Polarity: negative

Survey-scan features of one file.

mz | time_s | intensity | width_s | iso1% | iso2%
218.824 | 1080 | 4.6e1 | 11 | - | -
553.600 | 1080 | 4.2e1 | 6 | - | -
355.706 | 1080 | 4.1e1 | 6 | - | -
304.775 | 1081 | 1.9e2 | 36 | - | -
308.774 | 1081 | 1.5e2 | 31 | - | -
158.887 | 1081 | 1.3e2 | 42 | - | -
450.666 | 1081 | 1.1e2 | 23 | - | -
447.671 | 1081 | 1.1e2 | 14 | - | -
364.715 | 1081 | 1.0e2 | 14 | - | -
519.604 | 1081 | 8.9e1 | 15 | - | -
310.775 | 1081 | 8.8e1 | 30 | - | -
665.498 | 1081 | 7.2e1 | 6 | - | -
518.591 | 1081 | 5.8e1 | 16 | - | -
356.712 | 1081 | 5.6e1 | 8 | - | -
408.703 | 1081 | 5.4e1 | 6 | - | -
737.449 | 1081 | 4.9e1 | 11 | - | -
296.782 | 1081 | 4.8e1 | 12 | - | -
507.598 | 1081 | 4.4e1 | 9 | - | -
398.699 | 1081 | 4.4e1 | 17 | - | -
780.412 | 1081 | 4.1e1 | 9 | - | -
306.774 | 1082 | 1.7e2 | 10 | - | -
305.775 | 1082 | 1.6e2 | 30 | - | -
307.775 | 1082 | 1.2e2 | 30 | - | -
303.776 | 1082 | 1.1e2 | 30 | - | -
300.776 | 1082 | 8.8e1 | 31 | - | -
594.557 | 1082 | 8.2e1 | 14 | - | -
445.667 | 1082 | 7.1e1 | 20 | - | -
590.547 | 1082 | 7.0e1 | 7 | - | -
589.549 | 1082 | 6.6e1 | 8 | - | -
663.479 | 1082 | 6.5e1 | 12 | - | -
190.881 | 1082 | 6.5e1 | 21 | - | -
660.483 | 1082 | 6.5e1 | 7 | - | -
366.712 | 1082 | 5.5e1 | 12 | - | -
786.427 | 1082 | 5.1e1 | 13 | - | -
217.821 | 1082 | 4.8e1 | 9 | - | -
476.656 | 1082 | 4.6e1 | 9 | - | -
505.592 | 1082 | 4.6e1 | 24 | - | -
739.454 | 1082 | 4.3e1 | 12 | - | -
738.441 | 1082 | 4.1e1 | 17 | - | -
554.597 | 1082 | 4.0e1 | 10 | - | -
302.774 | 1083 | 1.8e2 | 28 | - | -
358.707 | 1083 | 8.1e1 | 20 | - | -
359.703 | 1083 | 7.5e1 | 16 | - | -
444.668 | 1083 | 6.8e1 | 13 | - | -
454.671 | 1083 | 6.7e1 | 13 | - | -
662.480 | 1083 | 5.9e1 | 17 | - | -
506.598 | 1083 | 5.8e1 | 12 | - | -
505.602 | 1083 | 5.5e1 | 17 | - | -
735.439 | 1083 | 5.0e1 | 10 | - | -
585.550 | 1083 | 4.8e1 | 7 | - | -
659.479 | 1083 | 4.6e1 | 13 | - | -
403.697 | 1083 | 4.5e1 | 13 | - | -
544.576 | 1083 | 4.2e1 | 7 | - | -
362.710 | 1084 | 1.1e2 | 31 | - | -
521.604 | 1084 | 9.2e1 | 8 | - | -
451.667 | 1084 | 9.0e1 | 11 | - | -
360.709 | 1084 | 9.0e1 | 16 | - | -
591.558 | 1084 | 7.4e1 | 6 | - | -
596.554 | 1084 | 7.4e1 | 12 | - | -
299.776 | 1084 | 6.7e1 | 17 | - | -
357.706 | 1084 | 6.6e1 | 23 | - | -
662.495 | 1084 | 6.2e1 | 11 | - | -
404.702 | 1084 | 6.1e1 | 12 | - | -
587.564 | 1084 | 6.0e1 | 19 | - | -
515.594 | 1084 | 5.8e1 | 10 | - | -
522.594 | 1084 | 5.7e1 | 7 | - | -
510.599 | 1084 | 5.2e1 | 14 | - | -
511.594 | 1084 | 4.9e1 | 8 | - | -
548.580 | 1084 | 4.9e1 | 16 | - | -
442.666 | 1084 | 4.2e1 | 19 | - | -
431.641 | 1084 | 4.2e1 | 14 | - | -
363.707 | 1085 | 8.2e1 | 24 | - | -
452.669 | 1085 | 7.7e1 | 11 | - | -
595.558 | 1085 | 7.3e1 | 19 | - | -
597.556 | 1085 | 6.9e1 | 14 | - | -
517.597 | 1085 | 5.6e1 | 10 | - | -
513.589 | 1085 | 5.4e1 | 8 | - | -
665.484 | 1085 | 5.3e1 | 9 | - | -
504.595 | 1085 | 4.9e1 | 12 | - | -
298.778 | 1085 | 4.9e1 | 17 | - | -
441.668 | 1085 | 4.4e1 | 9 | - | -
593.555 | 1086 | 8.1e1 | 12 | - | -
514.595 | 1086 | 5.1e1 | 13 | - | -
509.599 | 1086 | 4.9e1 | 18 | - | -
301.779 | 1087 | 8.2e1 | 41 | - | -
588.543 | 1087 | 5.2e1 | 13 | - | -
402.702 | 1088 | 4.2e1 | 9 | - | -
359.707 | 1089 | 6.4e1 | 23 | - | -
519.591 | 1089 | 4.7e1 | 8 | - | -
365.709 | 1089 | 4.1e1 | 8 | - | -
591.554 | 1090 | 6.1e1 | 9 | - | -
298.775 | 1090 | 4.4e1 | 8 | - | -
524.602 | 1090 | 4.3e1 | 9 | - | -
507.608 | 1091 | 5.0e1 | 5 | - | -
360.715 | 1092 | 6.7e1 | 6 | - | -
366.716 | 1093 | 5.0e1 | 7 | - | -
454.659 | 1093 | 4.0e1 | 13 | - | -
452.666 | 1094 | 5.2e1 | 12 | - | -
250.934 | 1099 | 5.0e1 | 20 | - | -
246.930 | 1100 | 4.8e1 | 14 | - | -
304.777 | 1102 | 1.3e2 | 9 | - | -
360.707 | 1104 | 5.0e1 | 17 | - | -
363.714 | 1104 | 4.7e1 | 20 | - | -
248.931 | 1109 | 5.6e1 | 32 | - | -
361.709 | 1113 | 4.5e1 | 27 | - | -
360.713 | 1113 | 4.4e1 | 8 | - | -
307.781 | 1114 | 5.6e1 | 6 | - | -
299.780 | 1121 | 4.7e1 | 28 | - | -
246.930 | 1124 | 4.6e1 | 17 | - | -
302.779 | 1127 | 9.7e1 | 13 | - | -
161.886 | 1130 | 7.2e1 | 13 | - | -
303.775 | 1136 | 4.8e1 | 15 | - | -
246.927 | 1138 | 5.1e1 | 19 | - | -
308.779 | 1143 | 5.4e1 | 7 | - | -
302.780 | 1146 | 7.4e1 | 10 | - | -
303.780 | 1147 | 4.5e1 | 4 | - | -
300.781 | 1150 | 5.3e1 | 32 | - | -
306.775 | 1151 | 7.7e1 | 24 | - | -
307.776 | 1152 | 6.0e1 | 34 | - | -
301.776 | 1152 | 4.0e1 | 14 | - | -
